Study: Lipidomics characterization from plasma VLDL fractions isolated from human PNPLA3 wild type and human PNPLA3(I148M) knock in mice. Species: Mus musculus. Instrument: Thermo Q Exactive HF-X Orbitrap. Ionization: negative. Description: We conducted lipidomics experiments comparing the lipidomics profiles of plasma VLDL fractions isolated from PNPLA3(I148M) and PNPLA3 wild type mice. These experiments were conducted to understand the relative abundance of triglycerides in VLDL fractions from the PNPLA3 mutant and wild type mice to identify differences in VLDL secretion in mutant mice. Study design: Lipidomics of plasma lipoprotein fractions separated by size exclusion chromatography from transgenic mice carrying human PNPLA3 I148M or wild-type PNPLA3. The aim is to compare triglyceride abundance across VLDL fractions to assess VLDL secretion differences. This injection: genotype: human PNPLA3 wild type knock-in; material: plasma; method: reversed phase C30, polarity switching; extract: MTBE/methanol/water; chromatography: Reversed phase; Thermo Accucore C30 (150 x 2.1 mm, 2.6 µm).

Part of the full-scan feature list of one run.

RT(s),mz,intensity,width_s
973,249.047,8.6e5,47
980,858.625,8.7e5,12
980,248.904,7.0e5,22
985,843.662,1.6e6,9
989,249.044,8.5e5,10
990,346.872,5.1e5,5
990,348.870,3.8e5,5
996,248.900,8.3e5,15
997,248.964,1.1e6,15
999,802.578,1.5e6,6
999,817.646,5.5e5,12
1001,384.936,5.2e5,60
1002,248.905,5.3e5,9
1004,780.593,4.7e5,7
1009,346.872,4.8e5,4
1011,280.940,4.3e5,55
1012,804.593,2.1e6,7
1015,843.662,5.5e5,11
1018,778.577,1.1e6,6
1021,857.677,1.9e7,10
1021,925.665,1.3e6,10
1021,993.653,4.0e5,9
1022,730.577,5.0e5,7
1022,797.656,4.4e5,9
1022,813.600,4.3e5,13
1026,249.046,8.5e5,70
1027,248.905,6.6e5,31
1028,713.622,7.0e5,7
1031,780.593,2.2e6,7
1033,854.675,1.4e6,6
1035,831.662,9.0e6,9
1035,242.944,5.9e5,359
1036,899.649,7.2e5,9
1036,249.042,6.2e5,20
1037,248.964,9.9e5,17
1042,756.593,1.1e6,7
1044,828.659,1.5e6,5
1046,249.050,5.6e5,4
1047,248.899,8.3e5,11
1056,248.985,1.2e6,70
1057,248.898,6.9e5,4
1060,248.902,8.2e5,11
1070,249.047,8.1e5,18
1072,845.677,2.5e6,11
1075,842.674,4.1e5,6
1079,1011.873,4.1e5,7
1081,760.610,5.5e5,7
1082,692.621,1.3e6,6
1083,249.042,6.8e5,7
1086,758.609,4.0e5,7
1091,248.898,7.0e5,4
1092,666.606,1.0e6,6
1093,248.985,8.8e5,36
1093,734.594,4.5e5,6
1095,248.902,8.6e5,37
1096,249.042,5.9e5,4
1102,859.693,4.8e6,11
1103,249.042,5.8e5,5
1103,927.680,4.0e5,12
1104,856.690,6.9e5,6
1110,1011.873,8.2e5,7
1112,248.899,8.7e5,8
1118,248.958,6.0e5,10
1119,249.045,9.2e5,22
1121,248.985,8.8e5,20
1121,346.872,4.1e5,6
1121,680.621,5.2e5,6
1122,248.905,7.1e5,8
1128,346.872,3.9e5,8
1138,249.042,7.1e5,6
1144,248.901,8.5e5,19
1147,694.637,1.1e6,6
1147,762.626,5.7e5,5
1162,248.985,9.4e5,43
1165,248.900,8.3e5,23
1167,249.050,4.6e5,7
1175,248.905,4.4e5,5
1176,249.044,8.4e5,11
1181,249.049,7.1e5,12
1193,249.044,8.0e5,8
1194,248.898,6.8e5,7
1198,249.049,5.9e5,8
1203,248.905,6.2e5,10
1205,248.898,7.4e5,8
1216,249.049,7.1e5,25
1219,248.897,5.8e5,17
1220,248.958,5.4e5,18
1231,249.045,8.8e5,19
1237,249.042,6.0e5,17
1238,248.901,8.9e5,41
1238,248.943,3.7e5,24
1246,249.046,9.3e5,18
1246,346.872,3.9e5,8
1251,248.904,6.4e5,6
1253,248.898,7.5e5,3
1254,249.006,4.3e5,8
1260,230.047,6.5e5,419
1266,248.906,3.9e5,11
1270,249.042,8.1e5,18
1272,248.898,8.1e5,17
1273,280.940,2.2e6,15
1275,248.902,9.3e5,33
1276,520.911,1.6e6,13
1277,249.006,3.8e5,13
1290,248.898,7.2e5,7
1301,248.896,4.9e5,6
1303,353.955,5.3e5,7
1304,316.948,1.7e6,6
1304,249.041,6.6e5,16
1305,384.936,3.3e6,60
1305,312.043,2.3e6,11
1305,249.964,1.4e6,9
1305,383.080,1.4e6,10
1305,452.923,9.4e5,7
1305,331.973,6.5e5,6
1305,263.985,6.2e5,7
1305,725.643,5.8e5,51
1305,357.065,5.7e5,14
1305,306.919,4.6e5,7
1306,280.940,2.4e6,25
1306,399.960,3.7e5,6
1309,527.467,9.7e5,25
1309,249.049,7.9e5,23
1309,499.436,7.0e5,26
1309,555.499,7.0e5,29
1309,583.530,5.8e5,26
1309,611.562,4.4e5,27
1313,426.968,3.8e6,10
1317,353.955,6.2e5,4
1317,442.895,3.9e5,3
1317,251.091,7.0e5,11
1317,359.109,6.2e5,11
1317,238.932,4.3e5,10
1317,287.070,3.7e5,10
1318,244.055,1.3e6,7
1318,330.112,7.4e5,10
1318,378.919,6.1e5,9
1318,237.076,4.1e5,10
1318,402.885,3.8e5,8
1318,300.082,3.7e5,10
1319,247.105,1.7e6,7
1319,452.923,1.3e6,10
1319,310.931,6.1e5,8
1319,226.966,5.4e5,7
1319,294.954,4.4e5,7
1319,225.897,3.9e5,7
1320,243.110,1.3e7,7
1320,229.094,7.5e6,5
1320,289.116,6.6e6,7
1320,215.115,5.3e6,6
1320,316.948,4.6e6,8
1320,275.100,4.2e6,5
1320,343.087,4.0e6,9
1320,261.121,3.2e6,6
1320,263.985,1.4e6,9
1320,201.099,8.4e5,7
1320,299.098,8.0e5,10
1320,218.078,7.5e5,5
1320,264.934,4.2e5,9
1320,362.941,3.8e5,8
1321,235.926,3.5e6,10
1321,287.098,4.7e5,10
1321,355.088,4.7e5,10
1321,299.919,4.4e5,10
1321,396.891,3.8e5,7
1322,329.108,6.7e6,10
1322,265.071,1.8e6,11
1322,226.978,9.0e5,498
1322,369.103,4.3e5,9
1323,357.103,3.5e7,11
1323,315.093,7.1e6,13
1323,286.066,4.3e6,11
1323,371.119,8.8e5,11
1323,331.973,7.9e5,10
1323,372.114,5.5e5,10
1323,306.919,5.5e5,10
1323,343.124,5.2e5,11
1323,272.051,4.3e5,15
1324,249.964,1.6e6,12
1324,374.907,4.5e5,11
1324,353.955,4.5e5,5
1324,453.432,3.9e5,14
1325,248.901,1.0e6,67
1326,280.940,2.3e6,18
1326,249.046,1.0e6,44
1328,527.467,1.0e6,16
1328,611.562,4.7e5,16
1330,499.436,7.3e5,16
1331,555.499,8.4e5,16
1333,426.968,4.1e6,12
1336,248.904,8.2e5,23
1336,583.530,6.7e5,16
1336,639.593,3.7e5,16
1337,520.911,1.5e6,18
1337,528.470,4.1e5,15
1339,248.962,1.9e7,13
1339,353.955,5.8e5,11
1339,588.898,4.0e5,14
1339,357.103,3.5e7,11
1339,248.967,6.2e6,6
1339,279.087,4.2e6,13
1339,281.084,1.2e6,15
1339,371.119,1.1e6,11
1339,306.919,6.5e5,10
1339,238.932,4.8e5,10
1339,264.934,4.1e5,9
1339,287.070,4.0e5,10
1340,355.088,4.4e5,10
1341,343.087,4.2e6,9
1341,218.078,5.8e5,5
1341,287.098,5.2e5,9
1342,243.110,9.8e6,8
1342,229.094,5.4e6,6
1342,289.116,5.0e6,7
1342,215.115,4.0e6,7
1342,316.948,3.7e6,9
1342,275.100,3.5e6,5
1342,261.121,2.1e6,7
1342,247.105,1.5e6,9
1342,263.985,1.4e6,9
1342,244.055,9.7e5,7
1342,299.098,6.7e5,9
1342,369.103,4.6e5,9
1342,372.114,4.4e5,13
1343,329.108,6.6e6,10
1343,265.071,2.1e6,11
1343,267.068,7.3e5,11
1343,310.931,5.2e5,7
1343,378.919,5.0e5,9
1344,286.066,4.0e6,11
1344,452.923,1.2e6,11
1344,300.082,4.2e5,9
1344,250.964,3.8e5,14
1345,331.973,9.0e5,10
1345,251.092,7.7e5,10
1345,343.124,6.3e5,10
1345,359.108,6.1e5,11
1345,399.960,3.8e5,10
1346,729.617,1.8e6,17
1346,481.463,4.8e5,8
1346,374.907,4.3e5,11
1346,1027.867,3.8e5,21
1346,439.416,4.2e5,19
1347,280.940,2.4e6,15
1348,499.436,6.7e5,24
1348,248.941,3.9e5,26
1349,527.467,1.0e6,23
1350,248.993,5.8e5,276
1350,639.593,3.7e5,22
1352,611.562,4.7e5,22
1352,249.003,4.1e5,15
1353,249.043,9.6e5,18
1353,555.499,7.7e5,22
1357,426.968,3.9e6,19
1357,583.530,5.3e5,22
1367,730.620,9.0e5,12
1368,248.962,1.8e7,11
1368,353.955,6.2e5,9
1369,331.973,9.2e5,8
1369,371.119,8.1e5,10
1369,238.932,4.9e5,7
1369,372.114,4.2e5,9
1369,369.103,3.8e5,9
1370,357.103,3.1e7,9
1370,329.108,6.1e6,9
1370,286.066,3.6e6,9
1370,316.948,2.9e6,7
1370,343.087,2.5e6,8
1370,745.612,2.5e6,35
1370,265.071,1.8e6,10
1370,452.923,1.4e6,9
1370,306.106,1.3e6,12
1370,281.084,1.2e6,10
1370,263.985,9.3e5,8
1370,251.092,7.9e5,10
1370,306.919,6.5e5,9
1370,244.055,5.5e5,8
1370,343.124,5.5e5,8
1370,299.098,5.2e5,8
1370,374.907,4.5e5,9
1370,287.098,3.8e5,12
1371,588.899,4.7e5,11
1371,442.895,4.1e5,9
1372,248.985,1.4e6,209
1372,467.448,4.0e5,16
1379,426.968,4.5e6,9
1382,249.048,8.8e5,5
1382,249.002,4.0e5,8
1385,249.042,9.4e5,9
1385,293.176,7.1e5,227
1386,248.901,1.0e6,52
1387,248.898,8.9e5,9
1387,528.470,3.8e5,149
1407,248.905,6.5e5,26
1419,249.004,3.7e5,17
1422,229.044,9.2e6,142
1422,248.900,9.4e5,52
1422,249.050,4.6e5,10
1429,248.943,4.0e5,16
1450,248.943,4.0e5,20
1460,249.046,9.7e5,102
1464,248.898,7.3e5,14
1468,248.993,5.0e5,79
1475,249.050,4.5e5,10
1476,248.901,8.9e5,59
1477,230.047,6.6e5,141
1482,248.904,7.9e5,23
1492,249.043,8.2e5,16
1494,248.905,6.7e5,9
1496,249.050,4.7e5,12
1496,248.941,3.9e5,9
1499,248.897,6.6e5,9
1508,249.046,8.9e5,24
1508,248.898,8.3e5,9
1509,249.006,3.7e5,10
1510,248.985,9.5e5,14
1511,248.993,4.8e5,10
1520,329.108,8.8e6,8
1520,299.098,6.6e5,8
1520,367.135,6.1e5,10
1520,231.110,4.4e5,6
1521,215.115,4.2e6,7
1521,261.121,3.1e6,7
1521,452.923,9.9e5,6
1521,588.899,6.1e5,5
1521,656.886,3.7e5,5
1522,316.948,2.5e6,6
1522,427.156,8.5e5,6
1522,329.158,7.5e5,7
1522,359.169,4.7e5,6
1522,313.163,4.5e5,6
1522,375.164,3.6e5,6
1523,343.174,7.5e5,7
1523,457.167,7.0e5,7
1523,294.954,6.3e5,8
1523,389.180,6.0e5,5
1523,362.942,4.7e5,7
1523,227.028,4.2e5,8
1523,378.919,3.9e5,6
1524,242.944,9.4e5,7
1524,310.931,4.9e5,7
1524,226.966,1.2e6,7
1525,254.991,5.1e5,8
1526,249.046,4.8e5,15
1526,299.919,4.6e5,12
1526,232.931,3.7e5,8
1527,235.926,1.4e7,4
1527,249.977,8.8e6,5
1527,231.932,4.5e6,5
1527,225.897,3.0e6,4
1527,352.854,1.4e6,5
1527,239.949,1.3e6,4
1527,215.868,1.3e6,4
1527,227.894,1.1e6,4
1527,233.931,1.1e6,4
1527,348.860,8.8e5,5
1527,217.865,8.2e5,3
1527,317.966,7.9e5,4
1527,303.914,7.7e5,5
1527,539.788,6.3e5,5
1527,247.983,5.3e5,4
1527,207.931,5.2e5,4
1527,307.937,5.1e5,4
1527,293.885,5.0e5,4
1527,241.946,4.0e5,5
1530,248.961,1.9e6,21
1530,257.939,6.8e5,14
1549,304.914,4.7e5,28
1623,248.961,9.9e5,7
1662,248.967,9.5e5,11
1669,248.967,1.1e6,5
1677,249.045,4.0e5,19
1683,248.966,1.1e6,10
1684,235.926,6.0e6,4
1684,231.932,1.8e6,4
1684,225.897,6.3e5,4
1684,207.931,4.7e5,4
1684,233.931,3.8e5,4
1694,248.985,4.7e5,88
1702,249.043,3.7e5,4
